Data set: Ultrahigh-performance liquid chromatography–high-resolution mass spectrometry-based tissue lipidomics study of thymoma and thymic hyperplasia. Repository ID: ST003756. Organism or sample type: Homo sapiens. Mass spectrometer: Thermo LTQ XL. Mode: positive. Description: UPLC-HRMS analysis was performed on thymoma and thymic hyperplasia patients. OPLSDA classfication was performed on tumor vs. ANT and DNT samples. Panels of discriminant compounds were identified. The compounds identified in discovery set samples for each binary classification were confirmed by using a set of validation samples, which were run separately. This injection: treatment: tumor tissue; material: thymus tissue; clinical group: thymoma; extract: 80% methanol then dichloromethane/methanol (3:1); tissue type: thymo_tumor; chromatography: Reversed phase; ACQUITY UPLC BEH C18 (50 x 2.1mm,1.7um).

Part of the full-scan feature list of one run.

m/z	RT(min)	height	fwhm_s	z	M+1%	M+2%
167.013	0.16	1.3e5	20	-	-	-
186.044	0.22	1.1e5	17	-	-	-
384.337	0.40	1.8e4	10	-	-	-
189.103	0.41	4.1e4	6	-	-	-
767.687	0.41	3.3e4	5	1	64	-
412.378	0.41	1.9e4	4	-	-	-
675.676	0.41	1.5e4	6	1	47	-
132.102	0.43	1.1e5	16	-	-	-
382.332	0.43	2.8e4	5	-	-	-
789.669	0.43	1.3e4	4	-	-	-
203.139	0.46	2.3e4	7	-	-	-
385.357	0.46	1.5e4	6	-	-	-
358.201	0.48	1.2e5	4	-	-	-
144.102	0.48	9.6e4	4	-	-	-
216.064	0.48	6.3e4	6	-	-	-
246.170	0.48	4.7e4	8	-	-	-
349.183	0.48	4.3e4	5	-	-	-
344.227	0.48	4.1e4	8	-	-	-
241.154	0.48	3.6e4	5	-	-	-
189.123	0.48	3.5e4	6	-	-	-
229.155	0.48	3.2e4	4	-	-	-
388.253	0.48	3.1e4	7	-	-	-
160.133	0.48	3.0e4	8	-	-	-
432.279	0.48	2.3e4	10	-	-	-
476.305	0.48	2.0e4	6	-	-	-
522.200	0.48	1.4e4	5	-	-	-
291.070	0.49	9.7e4	5	-	-	-
280.092	0.49	7.6e4	5	-	-	-
105.103	0.49	6.2e4	7	-	-	-
146.117	0.49	6.1e4	10	-	-	-
629.313	0.49	2.7e4	7	-	-	-
261.131	0.49	1.9e4	6	-	-	-
140.068	0.51	5.7e4	5	-	-	-
541.260	0.51	5.6e4	6	1	24	-
162.149	0.51	5.6e4	6	-	-	-
117.074	0.51	5.3e4	7	-	-	-
305.157	0.51	5.1e4	4	-	-	-
300.202	0.51	3.1e4	5	-	-	-
196.984	0.51	2.7e4	6	-	-	-
251.037	0.51	2.5e4	4	-	-	-
338.333	0.51	2.3e4	8	-	-	-
254.019	0.51	2.2e4	10	-	-	-
204.128	0.51	2.2e4	4	-	-	-
169.058	0.51	2.1e4	5	-	-	-
497.234	0.52	1.1e5	6	1	24	-
184.095	0.52	9.5e4	4	-	-	-
154.072	0.52	7.1e4	7	-	-	-
192.015	0.52	5.4e4	4	-	-	-
247.202	0.52	4.7e4	5	-	-	-
207.014	0.52	4.4e4	7	-	-	-
207.207	0.52	3.8e4	4	-	-	-
233.078	0.52	3.4e4	3	-	-	-
136.048	0.52	3.3e4	6	-	-	-
259.892	0.52	2.9e4	5	-	-	-
257.117	0.52	2.4e4	6	-	-	-
162.117	0.52	2.3e4	9	-	-	-
162.076	0.52	2.3e4	8	-	-	-
134.081	0.52	2.2e4	5	-	-	-
348.930	0.52	2.0e4	4	-	-	-
118.088	0.52	1.9e4	6	-	-	-
150.977	0.53	1.3e5	5	-	-	-
124.922	0.53	8.5e4	7	-	-	-
130.159	0.53	7.0e4	8	-	-	-
224.105	0.53	6.7e4	5	-	-	-
212.957	0.53	4.5e4	4	-	-	-
135.003	0.53	4.5e4	6	-	-	-
162.108	0.53	4.4e4	7	-	-	-
390.343	0.53	4.3e4	4	-	-	-
453.216	0.53	4.3e4	5	-	-	-
258.901	0.53	3.8e4	7	-	-	-
238.120	0.53	3.7e4	3	-	-	-
182.058	0.53	3.6e4	4	-	-	-
154.073	0.53	3.4e4	10	-	-	-
242.079	0.53	3.4e4	5	-	-	-
192.024	0.53	2.9e4	4	-	-	-
253.947	0.53	2.8e4	5	-	-	-
203.932	0.53	2.8e4	5	-	-	-
196.983	0.53	2.7e4	5	-	-	-
192.040	0.53	2.5e4	5	-	-	-
222.988	0.53	2.5e4	4	-	-	-
185.032	0.53	2.1e4	5	-	-	-
322.055	0.53	2.1e4	4	-	-	-
266.842	0.53	1.9e4	4	-	-	-
241.156	0.53	1.9e4	6	-	-	-
110.027	0.53	1.9e4	7	-	-	-
542.213	0.55	1.1e5	3	-	-	-
152.022	0.55	9.4e4	6	-	-	-
207.998	0.55	7.8e4	7	-	-	-
198.224	0.55	7.2e4	6	-	-	-
275.212	0.55	6.8e4	6	-	-	-
274.873	0.55	5.4e4	5	-	-	-
172.133	0.55	4.6e4	8	-	-	-
269.921	0.55	4.3e4	4	-	-	-
264.845	0.55	4.1e4	5	-	-	-
258.899	0.55	3.7e4	4	-	-	-
300.194	0.55	3.6e4	5	-	-	-
538.192	0.55	2.5e4	3	-	-	-
245.954	0.55	2.5e4	8	-	-	-
217.166	0.55	2.4e4	5	-	-	-
273.076	0.55	2.1e4	4	-	-	-
